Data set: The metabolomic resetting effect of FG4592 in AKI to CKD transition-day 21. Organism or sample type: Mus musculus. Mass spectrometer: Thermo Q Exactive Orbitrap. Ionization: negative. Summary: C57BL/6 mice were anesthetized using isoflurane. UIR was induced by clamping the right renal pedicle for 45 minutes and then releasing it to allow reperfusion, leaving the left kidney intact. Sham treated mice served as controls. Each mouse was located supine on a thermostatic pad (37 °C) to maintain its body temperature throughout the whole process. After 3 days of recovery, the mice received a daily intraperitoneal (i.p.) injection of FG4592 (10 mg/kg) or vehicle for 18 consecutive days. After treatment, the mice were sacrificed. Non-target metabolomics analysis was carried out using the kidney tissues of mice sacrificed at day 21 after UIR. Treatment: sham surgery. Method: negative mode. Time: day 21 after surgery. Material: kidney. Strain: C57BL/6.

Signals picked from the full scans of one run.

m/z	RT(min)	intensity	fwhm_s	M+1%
122.096	6.32	4.8e4	4	-
284.024	6.32	4.7e4	4	-
403.110	6.32	3.2e4	3	-
365.136	6.33	3.0e5	4	17
247.093	6.33	4.0e4	3	-
358.064	6.33	3.0e4	3	-
291.992	6.33	8.1e4	4	-
150.997	6.33	2.8e4	57	-
457.184	6.34	4.8e4	4	-
264.092	6.34	4.4e4	4	-
260.054	6.34	3.6e4	3	-
366.032	6.34	3.3e4	4	-
228.124	6.35	6.4e4	4	-
409.082	6.35	1.4e5	4	22
217.017	6.35	8.1e4	4	-
116.034	6.36	2.1e5	33	-
256.065	6.36	3.3e4	4	-
570.626	6.37	2.1e5	3	36
308.118	6.37	2.8e4	3	-
239.053	6.37	1.1e5	3	-
228.033	6.37	3.0e4	3	-
273.892	6.38	1.5e5	62	-
195.913	6.39	2.9e4	5	-
283.083	6.40	9.8e4	4	-
208.007	6.40	3.7e4	4	-
171.011	6.40	3.2e4	4	-
208.061	6.41	2.9e4	16	-
87.007	6.42	5.1e5	10	-
122.023	6.42	5.1e5	9	-
131.034	6.42	2.5e5	83	-
170.081	6.42	2.0e5	5	-
275.024	6.42	6.2e4	3	-
172.946	6.42	5.5e4	203	-
321.156	6.42	5.4e4	4	-
296.100	6.42	4.4e4	10	-
393.038	6.42	4.3e4	5	-
204.066	6.42	3.8e4	5	-
183.102	6.42	2.6e4	17	-
329.031	6.43	3.3e5	4	-
239.104	6.43	1.1e5	5	-
174.022	6.43	9.6e4	5	-
272.151	6.43	7.5e4	3	-
340.188	6.43	6.9e4	6	-
132.029	6.43	4.1e4	9	-
337.089	6.43	3.7e4	12	-
288.909	6.43	3.2e4	4	-
286.072	6.43	3.2e4	4	-
145.013	6.43	3.0e4	10	-
193.086	6.43	2.8e4	7	-
232.925	6.43	2.8e4	7	-
162.055	6.44	4.9e5	4	-
208.934	6.44	4.1e5	5	-
550.143	6.44	4.1e5	4	23
567.133	6.44	2.9e5	4	-
115.919	6.44	2.8e5	5	-
266.021	6.44	2.4e5	5	-
274.094	6.44	2.2e5	7	14
433.115	6.44	2.2e5	6	18
280.956	6.44	2.0e5	3	-
542.110	6.44	1.9e5	4	-
215.032	6.44	1.9e5	5	-
210.931	6.44	1.6e5	5	-
277.083	6.44	1.4e5	5	-
231.931	6.44	1.3e5	5	-
235.953	6.44	1.2e5	6	-
297.958	6.44	1.1e5	5	-
216.124	6.44	1.1e5	3	-
327.991	6.44	1.1e5	5	-
244.038	6.44	1.0e5	3	-
268.018	6.44	9.7e4	5	-
222.026	6.44	9.7e4	3	-
334.134	6.44	8.5e4	9	-
371.135	6.44	7.5e4	6	-
345.964	6.44	6.4e4	5	-
217.029	6.44	5.7e4	5	-
194.045	6.44	5.7e4	6	-
286.913	6.44	5.3e4	6	-
377.086	6.44	5.0e4	5	-
196.903	6.44	4.8e4	12	-
187.941	6.44	4.0e4	10	-
211.097	6.44	4.0e4	5	-
191.019	6.44	3.9e4	5	-
283.011	6.44	3.8e4	4	-
230.049	6.44	3.8e4	4	-
132.922	6.44	3.8e4	4	-
365.002	6.44	3.8e4	7	-
242.052	6.44	3.8e4	3	-
347.960	6.44	3.8e4	5	-
312.014	6.44	3.6e4	4	-
407.066	6.44	3.6e4	9	-
144.029	6.44	3.4e4	7	-
280.975	6.44	3.1e4	5	-
269.140	6.44	3.1e4	19	-
218.963	6.44	3.0e4	6	-
255.124	6.44	3.0e4	15	-
209.934	6.44	3.0e4	6	-
239.093	6.44	2.7e4	11	-
205.061	6.44	2.6e4	15	-
204.070	6.46	1.2e5	5	-
197.081	6.46	7.0e4	6	-
258.135	6.46	5.3e4	6	-
196.025	6.46	4.6e4	6	-
177.055	6.46	2.7e4	92	-
235.101	6.46	2.6e4	10	-
294.085	6.49	3.4e5	4	-
335.126	6.49	2.4e5	5	17
248.079	6.49	1.3e5	5	-
126.030	6.49	1.1e5	76	-
275.104	6.49	6.5e4	4	-
336.073	6.49	3.7e4	5	-
215.936	6.49	3.6e4	126	-
398.121	6.49	3.6e4	4	-
326.111	6.51	4.6e4	3	-
453.083	6.51	3.4e4	6	-
423.145	6.53	6.2e4	4	-
401.182	6.53	2.7e4	5	-
247.028	6.54	7.2e4	5	-
222.077	6.54	3.9e4	8	-
173.990	6.54	3.3e4	6	-
240.871	6.54	3.2e4	56	-
287.198	6.54	3.0e4	3	-
230.140	6.54	2.8e4	3	-
402.177	6.55	3.5e4	2	-
331.061	6.56	6.0e4	3	-
93.033	6.56	3.0e4	5	-
182.081	6.57	1.2e5	4	-
394.057	6.57	9.2e4	3	-
200.986	6.57	8.1e4	4	-
367.038	6.57	6.8e4	3	-
505.060	6.57	6.6e4	2	21
187.905	6.57	3.8e4	103	-
274.891	6.57	3.3e4	19	-
165.018	6.60	8.7e4	18	-
195.113	6.60	5.2e4	3	-
239.050	6.60	3.6e4	3	-
404.193	6.60	4.7e5	3	21
319.140	6.60	6.2e4	3	-
689.320	6.60	3.4e4	3	-
317.209	6.61	6.8e4	3	-
467.189	6.61	3.3e4	3	-
151.025	6.62	2.6e5	6	-
170.081	6.62	2.3e5	5	9
145.086	6.62	8.3e4	8	-
214.108	6.64	1.0e5	6	-
399.167	6.64	4.7e4	3	-
175.097	6.64	4.3e4	5	-
116.070	6.65	5.6e5	39	-
321.095	6.65	5.6e4	3	-
241.108	6.65	3.6e4	8	-
209.056	6.65	3.1e4	3	-
324.023	6.65	2.6e4	3	-
255.881	6.66	5.4e4	29	-
241.976	6.66	3.9e4	6	-
359.126	6.66	2.8e5	10	20
188.038	6.66	3.8e4	5	-
361.151	6.67	3.6e4	8	-
401.157	6.68	7.1e4	4	-
178.032	6.69	6.1e4	4	-
184.097	6.69	4.1e5	5	10
190.050	6.69	5.0e4	5	-
403.145	6.69	4.6e4	3	-
172.097	6.70	5.5e5	5	10
116.034	6.70	2.2e5	10	-
242.049	6.70	6.0e4	4	-
163.039	6.71	1.7e5	6	10
275.961	6.72	5.3e4	4	-
393.161	6.72	4.5e4	3	-
277.958	6.72	4.4e4	4	-
482.128	6.72	3.0e4	3	-
278.107	6.74	5.5e4	3	-
317.209	6.74	3.4e4	3	-
195.913	6.74	2.6e4	22	-
109.003	6.75	2.8e5	30	-
226.108	6.75	4.2e4	7	-
248.006	6.75	3.2e4	4	-
155.034	6.75	2.8e4	71	-
247.028	6.76	1.6e5	4	-
437.087	6.76	3.5e4	3	-
429.083	6.78	6.2e4	4	-
410.059	6.78	3.0e4	5	-
223.109	6.79	8.0e4	3	-
272.061	6.79	2.9e4	4	-
174.092	6.79	2.8e4	4	-
124.039	6.79	3.5e5	56	-
297.067	6.79	7.1e4	3	-
230.997	6.79	5.6e4	5	-
118.065	6.79	4.1e4	4	-
137.023	6.80	2.9e5	15	-
299.089	6.80	8.4e4	4	-
473.194	6.80	7.9e4	3	-
336.019	6.80	7.9e4	4	-
467.189	6.80	4.2e4	4	-
272.070	6.80	2.9e4	3	-
351.964	6.81	3.8e5	4	14
349.964	6.81	2.8e5	4	-
350.966	6.81	1.3e5	4	-
348.965	6.81	1.1e5	4	-
355.967	6.81	7.0e4	4	-
304.080	6.81	3.6e4	4	-
323.023	6.81	2.6e4	9	-
347.964	6.82	1.7e5	4	-
152.045	6.82	2.6e4	18	-
236.912	6.83	5.7e5	6	7
87.007	6.83	5.1e5	54	5
160.964	6.83	1.4e5	5	-
126.952	6.83	6.7e4	5	-
162.961	6.83	4.7e4	5	-
116.973	6.84	1.2e5	5	-
245.093	6.84	8.1e4	4	-
196.941	6.84	7.4e4	5	-
228.124	6.84	5.6e4	8	-
124.955	6.85	9.7e4	6	-
198.938	6.85	5.1e4	6	-
272.024	6.85	3.8e4	4	-
118.971	6.85	3.1e4	5	-
128.107	6.85	3.0e4	4	-
115.002	6.85	6.2e4	290	-
270.172	6.87	3.4e4	4	-
218.997	6.87	3.7e4	6	-
155.070	6.88	2.9e4	20	-
269.140	6.88	2.6e4	37	-
185.962	6.89	1.1e5	277	-
161.071	6.89	3.9e4	3	-
372.215	6.89	2.7e4	7	-
202.017	6.90	9.4e4	5	-
274.167	6.90	6.1e4	10	-
146.937	6.90	4.6e4	163	-
156.102	6.90	3.7e4	18	-
699.851	6.90	2.7e4	3	66
225.076	6.90	2.6e4	4	-
214.108	6.91	1.5e5	4	-
203.001	6.91	3.3e4	5	-
315.193	6.93	6.9e4	3	-
459.094	6.93	2.8e4	4	-
174.955	6.94	5.1e5	152	-
268.029	6.94	6.5e4	3	-
230.997	6.94	5.5e4	5	-
215.876	6.94	3.4e4	63	-
150.041	6.94	2.6e4	10	-
200.092	6.95	8.0e4	19	-
286.913	6.96	2.7e4	30	-
217.995	6.97	1.2e5	4	-
213.879	6.99	8.2e4	92	-
761.386	7.00	6.0e4	3	72
313.087	7.00	2.9e4	3	-
243.045	7.01	1.5e5	4	-
238.108	7.01	6.9e4	5	-
257.093	7.01	5.3e4	4	-
243.036	7.01	4.1e4	13	-
141.920	7.01	3.1e4	119	-
333.029	7.01	4.5e4	3	-
157.930	7.01	4.4e4	119	-
197.030	7.02	8.0e4	16	-
261.135	7.02	4.0e4	10	-
194.118	7.02	3.3e4	4	-
271.156	7.02	6.0e4	20	-
243.974	7.03	4.2e4	7	-
784.151	7.03	2.7e4	4	-
226.027	7.04	4.6e4	4	-
296.980	7.04	3.3e4	5	-
242.140	7.05	8.1e4	6	-
416.193	7.05	9.8e4	3	-
301.943	7.05	9.8e4	3	-
319.872	7.05	9.0e4	3	-
210.994	7.05	6.7e4	4	-
365.859	7.05	4.6e4	3	-
243.171	7.05	4.5e4	5	-
303.940	7.05	3.6e4	3	-
240.943	7.05	3.3e4	3	-
418.901	7.05	3.1e4	4	-
342.921	7.05	3.0e4	4	-
284.952	7.05	2.8e4	3	-
279.990	7.05	2.8e4	4	-
282.955	7.05	2.7e4	3	-
274.924	7.06	4.3e5	3	5
484.890	7.06	3.4e5	3	25
272.927	7.06	3.3e5	3	5
119.034	7.06	1.5e5	381	-
482.893	7.06	1.5e5	3	51
488.884	7.06	1.1e5	3	-
236.949	7.06	1.0e5	3	-
299.946	7.06	9.0e4	4	-
238.946	7.06	8.5e4	3	-
321.869	7.06	8.4e4	4	-
261.125	7.06	4.9e4	11	-
363.862	7.06	4.7e4	3	-
340.924	7.06	4.4e4	3	-
278.918	7.06	4.4e4	3	-
420.898	7.06	3.6e4	3	-
481.897	7.06	3.5e4	2	-
323.866	7.06	2.9e4	3	-
275.104	7.07	3.2e5	4	15
228.124	7.07	1.7e5	4	-
789.852	7.07	8.5e4	7	-
215.128	7.07	7.1e4	27	-
440.110	7.07	4.8e4	3	-
790.353	7.07	3.7e4	8	-
294.110	7.07	2.8e4	4	-
789.350	7.09	1.0e5	6	-
238.072	7.10	4.1e4	9	-
274.113	7.10	2.9e4	3	-
169.951	7.10	2.8e4	133	-
313.100	7.11	2.3e5	6	-
340.119	7.11	1.7e5	6	-
277.123	7.11	1.2e5	6	23
266.115	7.11	1.1e5	3	-
315.097	7.11	6.7e4	6	-
455.070	7.11	5.7e4	6	-
303.139	7.11	3.0e4	4	-
293.079	7.13	5.3e4	4	-
305.147	7.13	3.3e4	4	-
226.108	7.14	2.8e4	6	-
182.118	7.14	6.4e4	4	-
378.178	7.14	3.6e4	4	-
239.056	7.16	2.8e4	3	-
326.089	7.17	1.2e5	3	17
219.123	7.17	6.1e4	8	-
215.082	7.17	3.0e4	5	-
265.120	7.19	3.0e4	5	-
239.092	7.19	2.9e4	8	-
188.035	7.19	2.9e4	44	-
332.162	7.20	1.8e5	4	17
189.113	7.20	1.7e5	6	12
181.991	7.20	9.4e4	5	-
220.098	7.20	3.8e4	5	-
126.030	7.21	1.2e5	44	-
227.082	7.21	5.1e4	4	-
430.209	7.22	5.0e4	4	-
435.142	7.23	5.0e4	4	-
181.086	7.23	2.9e4	19	-
184.097	7.24	1.3e5	6	12
134.060	7.27	1.8e5	5	10
190.050	7.27	5.7e4	5	-
222.081	7.27	4.8e4	5	-
784.152	7.27	4.7e4	3	-
381.177	7.27	3.2e4	3	-
152.045	7.27	2.6e4	17	-
273.884	7.27	2.7e4	29	-
245.013	7.28	9.4e4	5	-
867.942	7.29	4.7e4	4	127
431.099	7.31	5.0e4	4	-
200.986	7.31	2.8e4	4	-
153.018	7.32	3.6e5	6	8
217.108	7.32	2.8e4	8	-
276.092	7.32	4.6e4	4	-
213.040	7.32	3.3e4	6	-
171.055	7.32	3.2e4	6	-
213.076	7.33	3.0e4	4	-
260.093	7.34	9.1e4	4	-
210.077	7.34	8.1e4	5	-
280.975	7.34	3.6e4	15	-
273.129	7.34	3.1e4	2	-
272.093	7.34	3.1e4	4	-
266.050	7.34	2.8e4	6	-
232.119	7.35	1.7e5	3	-
146.081	7.35	6.8e4	4	-
227.082	7.35	5.3e4	3	-
268.065	7.35	3.7e4	5	-
224.075	7.35	2.8e4	4	-
143.070	7.36	3.1e5	5	9
744.910	7.36	9.5e4	5	78
416.193	7.36	6.3e4	3	-
359.079	7.37	2.4e5	4	-
296.083	7.37	1.9e5	4	-
379.005	7.37	1.2e5	4	-
422.995	7.37	8.1e4	2	20
601.159	7.37	3.1e4	2	-
396.008	7.37	2.7e4	2	-
134.894	7.38	5.5e5	3	-
203.001	7.38	2.8e4	4	-
178.050	7.38	3.3e5	6	-
134.060	7.38	1.6e5	5	10
291.182	7.39	3.9e4	7	-
263.023	7.40	2.7e4	5	-
244.997	7.40	4.4e4	13	-
272.151	7.40	2.7e4	10	-
261.044	7.41	4.9e4	6	-
291.004	7.42	3.0e4	14	-
122.023	7.42	5.1e5	151	-
143.914	7.42	4.6e5	57	-
144.915	7.42	6.0e4	184	-
213.963	7.42	5.7e4	6	-
183.066	7.42	3.6e4	13	-
109.003	7.43	4.3e5	39	-
137.023	7.43	3.0e5	38	-
243.077	7.43	1.0e5	4	-
445.079	7.44	5.4e4	3	-
257.187	7.44	2.6e4	10	-
252.043	7.45	2.8e5	4	12
447.095	7.45	2.9e4	3	-
133.024	7.46	2.0e5	2	-
313.123	7.46	1.6e5	4	-
190.087	7.46	3.5e4	9	-
267.931	7.48	4.7e5	4	-
269.928	7.48	4.6e5	4	-
244.905	7.48	4.4e5	4	-
171.946	7.48	4.2e5	251	-
87.018	7.48	2.2e5	4	-
252.937	7.48	1.7e5	4	-
410.009	7.48	1.5e5	4	-
